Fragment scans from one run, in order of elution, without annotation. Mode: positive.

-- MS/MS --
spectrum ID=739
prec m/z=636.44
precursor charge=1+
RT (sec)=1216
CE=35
#m/z	Rel. Int. (%)
508.36	100
395.29	13
618.43	7
462.45	4

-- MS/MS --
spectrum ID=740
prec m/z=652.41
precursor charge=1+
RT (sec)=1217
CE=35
#m/z	Rel. Int. (%)
634.53	100
608.47	84
478.32	56
410.27	27
633.81	25
480.45	15
511.46	15
524.33	13
506.38	12
624.66	12
523.41	8
297.19	7
462.49	5
537.99	5

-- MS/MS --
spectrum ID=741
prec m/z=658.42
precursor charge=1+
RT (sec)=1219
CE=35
#m/z	Rel. Int. (%)
638.49	100
462.40	65
416.28	35
640.47	33
639.75	12
417.26	11
349.30	10
530.45	8
614.63	8
303.21	7
620.44	7
543.83	5
490.41	5
641.48	4

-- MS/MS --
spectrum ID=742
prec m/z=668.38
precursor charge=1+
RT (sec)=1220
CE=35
#m/z	Rel. Int. (%)
650.45	100
624.45	87
649.62	35
623.47	24
409.29	20
496.47	20
426.29	20
554.12	18
437.04	12
427.38	11
495.38	9
522.27	8
524.21	7
540.32	6

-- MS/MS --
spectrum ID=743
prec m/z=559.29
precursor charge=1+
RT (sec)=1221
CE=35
#m/z	Rel. Int. (%)
499.32	100
540.83	18
440.22	13
541.69	10
517.29	9
479.28	7
464.83	5
542.49	4

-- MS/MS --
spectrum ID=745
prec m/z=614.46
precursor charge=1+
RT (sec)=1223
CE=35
#m/z	Rel. Int. (%)
468.32	100
596.46	81
486.39	53
355.31	31
450.40	24
373.30	23
440.41	21
595.86	20
337.26	19
197.15	11
224.21	7
260.17	6
597.41	5
242.12	5

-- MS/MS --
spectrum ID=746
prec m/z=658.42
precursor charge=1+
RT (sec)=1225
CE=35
#m/z	Rel. Int. (%)
638.49	100
462.34	62
640.36	42
416.30	33
614.53	10
303.19	9
417.25	9
349.32	8
530.43	7
304.28	6
620.53	6
490.27	6
598.38	4

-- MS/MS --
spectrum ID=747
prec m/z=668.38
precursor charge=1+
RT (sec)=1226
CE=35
#m/z	Rel. Int. (%)
650.43	100
624.62	77
623.67	27
649.45	26
409.31	23
496.28	20
426.28	16
554.48	13
553.58	11
427.21	10
437.19	8
383.28	7
495.23	6
524.08	6

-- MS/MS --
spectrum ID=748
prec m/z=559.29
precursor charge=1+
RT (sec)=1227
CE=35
#m/z	Rel. Int. (%)
499.20	100
541.51	21
440.32	14
540.75	10
517.33	8
479.24	7
464.85	5
539.29	5
521.28	4
524.27	4

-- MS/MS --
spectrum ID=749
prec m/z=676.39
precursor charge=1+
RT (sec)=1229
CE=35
#m/z	Rel. Int. (%)
658.66	100
657.74	63
562.16	49
640.29	23
582.00	14
502.38	11
276.16	10
547.35	9
512.22	9
616.22	8
546.32	8
270.14	8
632.33	8
582.90	8

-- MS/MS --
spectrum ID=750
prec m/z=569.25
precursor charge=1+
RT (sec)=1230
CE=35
#m/z	Rel. Int. (%)
509.27	100
551.03	31
508.52	13
551.93	11
454.83	7
550.18	5
533.03	5
474.71	4

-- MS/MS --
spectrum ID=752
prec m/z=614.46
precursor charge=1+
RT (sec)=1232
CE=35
#m/z	Rel. Int. (%)
468.42	100
596.50	85
486.37	46
355.33	30
450.37	25
337.25	24
373.27	23
440.43	21
595.84	16
197.25	7
338.31	5
242.13	5
327.19	5
224.19	5

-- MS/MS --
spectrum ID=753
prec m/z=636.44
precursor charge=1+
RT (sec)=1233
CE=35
#m/z	Rel. Int. (%)
508.37	100
395.45	9
618.53	7
462.42	4

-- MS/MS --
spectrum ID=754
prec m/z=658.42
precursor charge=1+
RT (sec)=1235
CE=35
#m/z	Rel. Int. (%)
638.51	100
462.37	58
640.47	32
416.31	30
639.68	16
614.45	9
530.43	9
349.22	8
303.22	8
417.36	8
620.40	7
598.20	5
543.74	5
490.26	4

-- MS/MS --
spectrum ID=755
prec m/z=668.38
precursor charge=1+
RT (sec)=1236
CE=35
#m/z	Rel. Int. (%)
624.49	100
650.51	90
649.78	48
496.37	28
409.24	25
623.45	22
426.30	19
553.55	18
554.41	16
427.29	15
632.32	10
437.10	9
522.41	8
540.30	8

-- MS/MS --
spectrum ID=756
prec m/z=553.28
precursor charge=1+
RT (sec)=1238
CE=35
#m/z	Rel. Int. (%)
493.24	100
536.08	36
535.05	31
422.23	25
518.33	16
534.35	16
438.33	15
458.89	6
511.37	5
517.48	5
449.25	4

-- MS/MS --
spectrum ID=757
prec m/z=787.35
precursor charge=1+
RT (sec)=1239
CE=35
#m/z	Rel. Int. (%)
652.46	100
674.47	100
770.38	47
659.39	35
769.57	17
673.82	17
660.36	16
768.80	9
668.51	7
690.47	7
641.28	7
771.45	6
658.45	6
752.42	5

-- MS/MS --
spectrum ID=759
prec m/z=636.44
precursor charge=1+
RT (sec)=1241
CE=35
#m/z	Rel. Int. (%)
508.45	100
395.31	13
618.33	9

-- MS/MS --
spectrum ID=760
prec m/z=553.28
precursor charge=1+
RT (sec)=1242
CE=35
#m/z	Rel. Int. (%)
493.34	100
536.13	38
535.10	26
422.24	24
518.23	18
534.40	16
438.31	12
492.68	11
511.32	8
439.14	7
458.89	6
517.11	5
533.01	5

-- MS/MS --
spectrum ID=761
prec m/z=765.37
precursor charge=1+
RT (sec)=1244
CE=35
#m/z	Rel. Int. (%)
747.26	100
636.31	58
746.24	20
729.26	20
700.49	18
520.26	17
403.10	16
650.61	15
502.17	15
637.39	14
667.53	14
701.52	10
745.10	9
674.40	7

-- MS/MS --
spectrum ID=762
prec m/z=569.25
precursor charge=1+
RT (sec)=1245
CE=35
#m/z	Rel. Int. (%)
509.32	100
551.11	39
508.67	28
550.39	11
552.00	7
454.81	6
474.91	4
559.64	4
532.74	4

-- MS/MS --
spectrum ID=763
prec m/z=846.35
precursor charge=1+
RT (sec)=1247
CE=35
#m/z	Rel. Int. (%)
599.42	100
828.40	78
827.60	67
656.36	54
732.15	50
713.38	47
810.36	46
581.37	33
710.59	32
731.48	28
809.56	25
500.34	23
808.26	18
826.57	15

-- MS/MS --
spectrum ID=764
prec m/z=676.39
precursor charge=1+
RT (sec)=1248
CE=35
#m/z	Rel. Int. (%)
658.58	100
657.60	63
562.11	35
640.21	25
581.87	11
258.17	10
646.41	9
616.19	9
547.41	9
660.19	8
529.89	8
666.96	7
389.29	7
582.84	7

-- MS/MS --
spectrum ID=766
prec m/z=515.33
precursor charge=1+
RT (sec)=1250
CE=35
#m/z	Rel. Int. (%)
498.32	100
481.33	59
257.26	53
497.23	51
175.06	49
480.26	47
242.11	42
274.21	18
341.36	15
224.99	13
367.27	12
368.26	11
385.17	11
256.50	9

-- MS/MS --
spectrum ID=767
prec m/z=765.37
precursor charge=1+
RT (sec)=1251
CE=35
#m/z	Rel. Int. (%)
747.36	100
636.30	66
700.37	32
746.47	32
650.88	23
728.78	22
637.40	20
502.12	18
403.07	17
667.26	16
701.33	15
520.21	12
729.62	10
699.27	9

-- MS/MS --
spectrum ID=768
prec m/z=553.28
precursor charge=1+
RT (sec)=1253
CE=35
#m/z	Rel. Int. (%)
493.19	100
534.56	29
535.57	28
422.22	25
536.37	22
518.29	19
438.40	18
458.87	6
543.95	5
517.57	5
439.42	4
482.26	4

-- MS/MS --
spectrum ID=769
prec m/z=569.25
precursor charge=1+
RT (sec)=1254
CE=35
#m/z	Rel. Int. (%)
509.31	100
508.70	39
550.63	37
551.26	22
551.92	9
454.86	7
474.87	6
533.24	6
559.79	4

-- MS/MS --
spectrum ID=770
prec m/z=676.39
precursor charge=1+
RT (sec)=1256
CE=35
#m/z	Rel. Int. (%)
658.38	100
562.14	37
657.47	24
639.92	17
659.38	15
582.70	12
640.55	11
512.41	10
581.84	10
660.47	9
389.35	9
666.43	8
530.28	8
616.37	8

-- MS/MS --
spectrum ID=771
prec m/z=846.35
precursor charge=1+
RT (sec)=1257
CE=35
#m/z	Rel. Int. (%)
828.22	100
599.27	69
810.20	63
731.67	55
581.40	50
713.38	46
656.34	45
827.43	41
710.40	39
732.47	20
751.96	17
638.13	16
826.79	15
752.77	13

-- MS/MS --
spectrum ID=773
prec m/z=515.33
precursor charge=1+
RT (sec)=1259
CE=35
#m/z	Rel. Int. (%)
498.29	100
257.14	58
481.35	55
175.07	47
497.23	45
242.11	42
480.41	41
274.22	17
341.20	17
367.22	11
368.19	11
225.05	10
385.35	9
158.10	8

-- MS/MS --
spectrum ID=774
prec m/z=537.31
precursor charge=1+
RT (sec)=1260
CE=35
#m/z	Rel. Int. (%)
519.44	100
477.30	47
518.77	25
381.30	21
520.56	7
476.55	5

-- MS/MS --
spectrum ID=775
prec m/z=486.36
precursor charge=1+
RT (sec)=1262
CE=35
#m/z	Rel. Int. (%)
260.20	100
467.86	52
227.01	43
468.83	32
242.09	25
199.17	13
373.28	12
147.17	12
392.89	11
295.16	10
340.17	9
449.76	8
442.89	8
197.14	7

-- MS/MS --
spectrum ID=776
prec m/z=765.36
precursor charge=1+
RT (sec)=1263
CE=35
#m/z	Rel. Int. (%)
747.43	100
636.34	97
746.69	71
700.41	49
651.01	36
728.97	31
637.42	28
403.09	27
502.08	26
619.10	23
667.40	20
701.49	17
520.14	17
720.73	14

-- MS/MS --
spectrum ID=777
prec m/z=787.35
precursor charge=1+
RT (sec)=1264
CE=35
#m/z	Rel. Int. (%)
652.45	100
674.56	88
770.34	55
659.29	34
660.30	30
769.40	24
673.80	23
752.19	13
744.22	12
690.15	9
668.71	8
641.33	8
697.40	8
768.11	7

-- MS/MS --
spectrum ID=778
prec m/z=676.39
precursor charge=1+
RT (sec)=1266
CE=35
#m/z	Rel. Int. (%)
658.43	100
657.57	50
640.00	26
562.48	25
659.48	17
582.00	17
666.64	14
561.80	14
502.23	13
530.15	12
582.94	11
660.60	10
631.61	9
640.70	9

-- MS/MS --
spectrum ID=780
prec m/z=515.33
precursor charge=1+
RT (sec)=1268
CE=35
#m/z	Rel. Int. (%)
498.40	100
257.14	63
481.26	55
175.12	49
242.05	46
497.41	44
480.35	41
274.26	18
341.20	16
271.10	13
367.28	12
225.09	12
496.61	11
368.29	11

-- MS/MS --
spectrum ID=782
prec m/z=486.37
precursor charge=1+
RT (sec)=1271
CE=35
#m/z	Rel. Int. (%)
260.27	100
467.87	57
227.02	47
468.84	28
242.11	17
199.12	15
373.08	13
295.13	10
340.33	10
392.81	10
476.77	8
147.03	8
371.90	7
391.79	6

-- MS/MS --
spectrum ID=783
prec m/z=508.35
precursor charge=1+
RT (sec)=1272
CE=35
#m/z	Rel. Int. (%)
380.23	100
489.90	31
395.36	31
490.88	16
267.28	6
464.45	6
414.94	5

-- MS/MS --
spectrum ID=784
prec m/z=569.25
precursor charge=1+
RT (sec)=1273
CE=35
#m/z	Rel. Int. (%)
509.26	100
551.47	33
550.70	25
508.47	14
474.92	7
454.91	6
532.57	5

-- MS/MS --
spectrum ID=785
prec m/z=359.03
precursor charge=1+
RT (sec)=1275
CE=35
#m/z	Rel. Int. (%)
340.86	100
341.84	8
358.98	7
323.06	4
342.63	4
324.13	4

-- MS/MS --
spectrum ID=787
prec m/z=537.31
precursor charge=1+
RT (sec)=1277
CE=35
#m/z	Rel. Int. (%)
519.25	100
477.33	45
381.24	19
520.18	7

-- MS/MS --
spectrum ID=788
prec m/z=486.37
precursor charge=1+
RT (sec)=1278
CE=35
#m/z	Rel. Int. (%)
260.18	100
467.98	61
227.09	50
242.18	26
469.03	22
199.08	16
295.20	14
340.17	13
373.18	12
393.03	11
147.11	10
450.06	9
467.35	8
476.96	8

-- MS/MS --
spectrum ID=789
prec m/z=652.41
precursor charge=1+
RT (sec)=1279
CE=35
#m/z	Rel. Int. (%)
634.54	100
608.43	70
478.40	52
633.81	36
410.30	19
624.43	16
511.33	14
480.41	14
506.38	13
524.49	12
616.10	11
537.94	9
523.66	7
365.26	7

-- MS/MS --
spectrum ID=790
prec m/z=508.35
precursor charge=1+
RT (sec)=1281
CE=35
#m/z	Rel. Int. (%)
380.24	100
490.05	23
395.17	21
490.97	15
267.13	8
489.30	5
414.71	4

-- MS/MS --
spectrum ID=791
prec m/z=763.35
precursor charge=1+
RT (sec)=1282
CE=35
#m/z	Rel. Int. (%)
747.43	100
636.27	85
700.39	67
746.68	58
402.93	30
650.71	26
701.40	25
729.33	24
502.15	21
637.25	21
520.27	17
728.46	17
667.18	16
745.71	16

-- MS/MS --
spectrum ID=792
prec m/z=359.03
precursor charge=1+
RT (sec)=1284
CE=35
#m/z	Rel. Int. (%)
341.00	100
340.31	23
358.70	11
175.13	10
342.00	9
264.95	7
338.95	6
314.82	5
300.93	5
329.11	5
313.15	5
270.14	4

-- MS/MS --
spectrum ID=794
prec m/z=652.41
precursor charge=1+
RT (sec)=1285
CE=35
#m/z	Rel. Int. (%)
634.57	100
608.46	77
633.89	53
478.30	50
480.39	19
624.56	19
410.25	19
506.33	15
511.44	14
537.76	11
524.25	8
523.25	8
616.14	7
557.78	7

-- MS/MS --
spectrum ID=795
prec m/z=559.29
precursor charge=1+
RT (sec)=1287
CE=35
#m/z	Rel. Int. (%)
499.26	100
541.08	19
440.23	11
517.33	7
479.25	7
542.01	6
540.46	5

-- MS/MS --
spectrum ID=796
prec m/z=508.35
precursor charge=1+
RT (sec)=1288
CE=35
#m/z	Rel. Int. (%)
380.26	100
489.98	22
395.26	20
490.90	14
267.24	6
489.30	6
413.82	4

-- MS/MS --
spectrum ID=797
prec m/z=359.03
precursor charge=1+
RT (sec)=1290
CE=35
#m/z	Rel. Int. (%)
341.01	100
340.40	31
358.82	12
342.09	10
175.18	7
270.07	6
324.37	6
338.97	6
322.06	5
323.04	5
265.06	5
330.97	5
327.06	4

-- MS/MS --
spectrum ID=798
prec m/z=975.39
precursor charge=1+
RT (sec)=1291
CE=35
#m/z	Rel. Int. (%)
957.47	100
599.33	56
828.53	49
860.92	34
956.52	31
939.11	26
581.32	23
713.21	18
827.89	17
656.25	16
577.23	15
745.29	14
810.32	12
500.33	11

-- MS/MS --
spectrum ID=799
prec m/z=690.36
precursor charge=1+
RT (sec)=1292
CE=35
#m/z	Rel. Int. (%)
576.23	100
562.43	92
672.58	86
671.87	73
671.26	36
630.07	26
449.27	23
673.51	23
561.62	22
544.29	18
575.32	14
596.85	13
595.80	10
669.87	10

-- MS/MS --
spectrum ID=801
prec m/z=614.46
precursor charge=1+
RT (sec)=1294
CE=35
#m/z	Rel. Int. (%)
596.34	100
468.34	81
486.39	37
355.32	28
373.30	18
450.46	17
337.27	17
440.40	14
197.09	6
578.46	6
519.96	6
224.23	5
520.95	5
242.23	5

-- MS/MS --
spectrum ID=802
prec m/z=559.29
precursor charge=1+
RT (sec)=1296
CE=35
#m/z	Rel. Int. (%)
499.30	100
540.80	21
440.16	13
541.56	10
517.41	9
542.32	7
479.26	6
464.79	5
539.31	5

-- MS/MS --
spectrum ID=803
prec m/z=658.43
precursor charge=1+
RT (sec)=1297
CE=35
#m/z	Rel. Int. (%)
638.46	100
462.38	45
640.63	37
639.78	31
416.26	28
543.82	12
598.30	11
530.41	10
614.06	9
349.25	7
622.41	7
303.27	6
564.78	6
641.52	5

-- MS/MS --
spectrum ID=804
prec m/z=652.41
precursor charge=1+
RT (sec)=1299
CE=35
#m/z	Rel. Int. (%)
634.48	100
608.49	67
478.33	56
633.73	33
624.44	22
410.35	19
524.36	16
511.34	15
537.92	13
480.43	13
558.73	12
635.37	11
616.15	10
506.42	9

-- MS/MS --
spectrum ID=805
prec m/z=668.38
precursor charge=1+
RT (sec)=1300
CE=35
#m/z	Rel. Int. (%)
650.40	100
624.43	70
649.48	40
554.25	35
496.37	18
409.34	17
553.46	14
623.26	14
426.28	12
573.97	10
632.04	9
539.98	8
427.23	8
495.41	7

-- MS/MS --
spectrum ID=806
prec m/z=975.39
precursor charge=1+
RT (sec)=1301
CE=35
#m/z	Rel. Int. (%)
956.95	100
957.59	62
599.27	53
828.53	44
713.32	41
939.24	34
581.30	33
656.38	26
861.42	20
763.27	18
860.13	17
954.64	16
860.77	15
960.06	14

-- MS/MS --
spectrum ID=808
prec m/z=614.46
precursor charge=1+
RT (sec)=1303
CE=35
#m/z	Rel. Int. (%)
596.65	100
468.47	98
595.89	62
486.40	50
355.33	33
373.30	28
337.27	24
450.28	23
440.46	17
519.89	11
577.95	9
554.84	9
327.35	9
197.08	8

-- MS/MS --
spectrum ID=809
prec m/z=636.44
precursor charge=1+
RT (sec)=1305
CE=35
#m/z	Rel. Int. (%)
508.42	100
395.45	10
618.69	10
618.01	8

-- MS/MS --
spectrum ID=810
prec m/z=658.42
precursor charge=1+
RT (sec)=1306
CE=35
#m/z	Rel. Int. (%)
638.43	100
640.44	68
462.44	51
416.32	30
639.46	18
564.80	13
622.07	12
598.27	10
543.97	10
530.37	10
417.27	9
620.36	8
614.07	8
623.23	6

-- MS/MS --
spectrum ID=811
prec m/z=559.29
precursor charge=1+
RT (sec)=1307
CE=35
#m/z	Rel. Int. (%)
499.29	100
541.08	25
440.23	12
517.26	8
541.99	8
540.34	6
479.19	6
464.78	6
524.15	5

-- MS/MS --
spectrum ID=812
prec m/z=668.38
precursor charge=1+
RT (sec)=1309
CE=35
#m/z	Rel. Int. (%)
650.25	100
624.39	47
554.31	36
623.37	15
496.31	11
409.25	10
426.28	8
631.74	7
427.29	6
574.78	6
632.41	6
522.24	5
381.36	5
437.23	5

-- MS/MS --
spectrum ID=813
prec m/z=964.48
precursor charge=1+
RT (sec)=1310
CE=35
#m/z	Rel. Int. (%)
946.26	100
849.86	50
928.17	30
947.37	30
929.33	18
944.97	15
907.96	12
870.40	11
930.26	9
909.94	9
920.15	9
943.81	8
904.64	7
936.03	6

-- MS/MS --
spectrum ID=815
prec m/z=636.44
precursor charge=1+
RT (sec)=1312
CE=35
#m/z	Rel. Int. (%)
508.37	100
617.85	11
395.36	10
618.68	9
462.40	4

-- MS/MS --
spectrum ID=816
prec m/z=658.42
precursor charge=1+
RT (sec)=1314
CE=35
#m/z	Rel. Int. (%)
638.44	100
639.81	59
462.38	44
640.57	41
416.31	30
622.00	17
614.34	14
620.67	13
641.30	13
543.90	11
349.30	10
598.37	10
530.30	9
417.35	8

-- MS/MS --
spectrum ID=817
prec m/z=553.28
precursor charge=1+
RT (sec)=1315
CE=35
#m/z	Rel. Int. (%)
493.25	100
534.93	47
422.23	26
536.24	24
518.21	15
438.28	10
439.11	7
459.05	7
516.99	6
543.44	6
509.09	5
533.95	5
448.99	4
511.24	4

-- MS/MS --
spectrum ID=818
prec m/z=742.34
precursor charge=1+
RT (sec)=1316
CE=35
#m/z	Rel. Int. (%)
724.18	100
705.83	30
466.23	26
627.92	22
722.36	20
725.06	18
723.38	15
712.51	14
706.54	13
647.91	11
695.79	10
663.60	9
560.56	8
703.70	8

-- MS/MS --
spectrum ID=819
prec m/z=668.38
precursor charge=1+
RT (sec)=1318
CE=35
#m/z	Rel. Int. (%)
650.44	100
624.45	59
649.47	32
554.43	32
553.61	26
632.05	22
623.58	21
409.32	16
496.38	14
426.33	11
494.27	9
574.78	8
427.32	8
638.12	7

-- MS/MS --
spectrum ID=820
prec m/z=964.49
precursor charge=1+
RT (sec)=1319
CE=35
#m/z	Rel. Int. (%)
945.99	100
849.97	95
946.68	69
947.40	38
904.29	33
926.18	28
892.51	24
928.27	22
917.99	21
943.91	19
475.19	18
873.18	18
934.15	17
827.87	17

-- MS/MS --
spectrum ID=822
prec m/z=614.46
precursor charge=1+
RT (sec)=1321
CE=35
#m/z	Rel. Int. (%)
596.24	100
468.35	67
486.39	30
355.24	25
373.26	24
337.31	15
450.40	15
440.33	13
499.80	12
554.65	11
595.49	9
597.35	9
519.74	8
520.75	7

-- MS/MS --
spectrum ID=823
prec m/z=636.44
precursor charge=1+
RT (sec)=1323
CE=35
#m/z	Rel. Int. (%)
508.37	100
617.98	17
395.24	12
618.77	7
462.35	4

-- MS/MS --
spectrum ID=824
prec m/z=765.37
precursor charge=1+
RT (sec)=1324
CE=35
#m/z	Rel. Int. (%)
747.27	100
636.24	76
700.48	33
746.40	24
403.01	24
651.14	22
637.32	21
729.19	20
502.07	20
701.54	15
520.39	9
745.09	9
720.35	8
699.47	8

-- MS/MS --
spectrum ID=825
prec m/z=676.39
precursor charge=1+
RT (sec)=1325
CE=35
#m/z	Rel. Int. (%)
658.46	100
657.62	69
562.40	31
639.98	25
561.75	23
502.30	20
656.05	15
659.47	14
389.30	14
512.29	13
547.44	11
640.67	11
667.52	11
270.13	11

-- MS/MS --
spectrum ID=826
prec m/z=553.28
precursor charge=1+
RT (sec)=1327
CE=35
#m/z	Rel. Int. (%)
493.26	100
535.46	33
534.66	30
536.39	27
422.33	24
518.26	19
438.37	9
439.05	9
516.85	8
511.48	8
458.80	7
533.41	5
509.24	4
482.07	4

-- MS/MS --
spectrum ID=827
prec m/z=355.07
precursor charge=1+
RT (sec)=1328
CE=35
#m/z	Rel. Int. (%)
266.98	100
337.02	64
285.00	15
338.02	9
336.17	7
224.19	6
354.78	5

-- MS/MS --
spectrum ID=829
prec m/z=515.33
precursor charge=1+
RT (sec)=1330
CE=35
#m/z	Rel. Int. (%)
498.29	100
257.10	56
497.23	55
481.30	50
175.09	47
241.98	39
480.32	38
341.13	20
274.24	16
368.36	12
496.35	11
225.13	10
479.18	9
385.31	9

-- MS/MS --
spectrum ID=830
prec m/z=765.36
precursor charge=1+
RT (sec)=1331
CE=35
#m/z	Rel. Int. (%)
747.41	100
636.31	85
746.53	37
700.47	34
403.11	23
701.40	22
502.04	18
637.44	18
650.95	13
520.22	11
729.42	10
728.70	10
271.98	9
745.19	7

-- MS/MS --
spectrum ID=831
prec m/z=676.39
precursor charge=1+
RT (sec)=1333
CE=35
#m/z	Rel. Int. (%)
658.43	100
657.64	39
640.19	28
561.65	25
562.54	24
582.82	20
581.78	17
530.48	13
258.25	11
502.30	11
287.96	11
270.04	10
632.19	9
656.82	9

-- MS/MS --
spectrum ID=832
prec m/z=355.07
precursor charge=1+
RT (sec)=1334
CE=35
#m/z	Rel. Int. (%)
267.08	100
337.04	66
285.06	11
338.06	9
336.32	9
339.00	6
261.01	5
224.01	5
319.17	5
284.36	4
354.97	4

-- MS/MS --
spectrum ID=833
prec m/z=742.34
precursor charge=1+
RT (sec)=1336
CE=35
#m/z	Rel. Int. (%)
724.31	100
706.08	39
723.42	39
466.29	34
627.75	32
712.24	14
722.35	12
682.23	9
578.18	8
707.35	7
725.49	7
694.39	7
560.21	7
678.10	7

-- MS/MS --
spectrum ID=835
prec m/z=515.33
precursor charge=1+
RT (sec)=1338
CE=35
#m/z	Rel. Int. (%)
498.43	100
257.09	59
481.28	56
497.54	46
175.12	43
480.30	39
496.79	38
242.24	30
341.24	17
274.22	15
385.15	13
225.17	10
368.35	9
367.24	9

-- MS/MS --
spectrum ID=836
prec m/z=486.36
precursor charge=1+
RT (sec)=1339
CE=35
#m/z	Rel. Int. (%)
260.21	100
467.88	79
227.09	43
468.83	40
242.18	19
392.91	13
199.26	12
373.30	12
467.07	11
450.00	11
147.11	10
444.70	9
295.14	9
197.15	8

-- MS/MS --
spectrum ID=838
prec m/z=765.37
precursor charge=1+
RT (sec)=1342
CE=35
#m/z	Rel. Int. (%)
747.24	100
636.33	79
700.51	43
729.07	28
637.30	26
650.95	26
402.99	22
520.06	22
502.23	17
701.50	14
746.21	12
619.21	9
391.24	8
745.15	7

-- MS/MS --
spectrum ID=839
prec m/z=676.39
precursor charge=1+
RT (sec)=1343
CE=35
#m/z	Rel. Int. (%)
657.77	100
658.68	59
561.83	37
640.01	22
581.86	16
656.32	15
502.35	13
276.15	13
582.84	12
631.76	11
629.79	11
641.13	11
258.12	10
562.59	10

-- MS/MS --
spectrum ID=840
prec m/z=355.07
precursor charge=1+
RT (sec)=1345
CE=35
#m/z	Rel. Int. (%)
267.02	100
336.94	60
284.81	15
338.05	6
354.70	5
224.11	4
339.00	4
261.00	4

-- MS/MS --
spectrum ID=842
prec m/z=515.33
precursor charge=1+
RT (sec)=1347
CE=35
#m/z	Rel. Int. (%)
498.34	100
497.20	49
257.23	47
481.38	41
480.27	33
175.05	33
242.00	29
340.98	20
274.07	12
496.34	12
225.10	11
420.65	9
385.30	9
367.21	9

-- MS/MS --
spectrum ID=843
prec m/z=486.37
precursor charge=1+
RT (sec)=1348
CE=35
#m/z	Rel. Int. (%)
260.27	100
467.95	74
227.11	50
468.99	46
242.19	19
392.88	14
467.20	14
199.07	12
449.93	11
373.31	11
147.11	9
259.64	9
295.15	9
443.24	9

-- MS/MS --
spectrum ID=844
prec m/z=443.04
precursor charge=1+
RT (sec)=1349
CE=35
#m/z	Rel. Int. (%)
425.04	100
265.92	67
426.03	47
424.28	36
200.02	29
264.87	25
323.06	16
348.89	14
384.10	13
383.18	12
442.67	11
406.88	10
336.03	8
399.01	8

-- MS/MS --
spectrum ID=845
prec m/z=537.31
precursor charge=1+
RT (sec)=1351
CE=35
#m/z	Rel. Int. (%)
519.38	100
477.38	44
518.66	25
381.17	23
520.61	6
507.31	5
442.98	4
500.98	4

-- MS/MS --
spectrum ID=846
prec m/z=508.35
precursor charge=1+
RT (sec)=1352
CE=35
#m/z	Rel. Int. (%)
380.34	100
490.02	35
491.01	21
395.25	16
489.28	9
414.84	8
471.95	7
267.18	6
394.06	6
487.98	5
464.32	5
463.61	4

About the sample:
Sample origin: Homo sapiens
Acquired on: Thermo LTQ XL
Study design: In-gel proteomic characterization of pooled exercise-induced sweat to deepen coverage of the sweat protein content. Pooled sweat was separated on two SDS-PAGE gels with different loading (peptide-based vs protein-based), and gel slices were analysed.
Treatment: exercise on treadmill
Material: sweat
Method: gel loaded with 175ug_Peptide
Fraction: gel slice 6
Title: The in-gel proteomic characterization of exercise-induced sweat - (part III)
Repository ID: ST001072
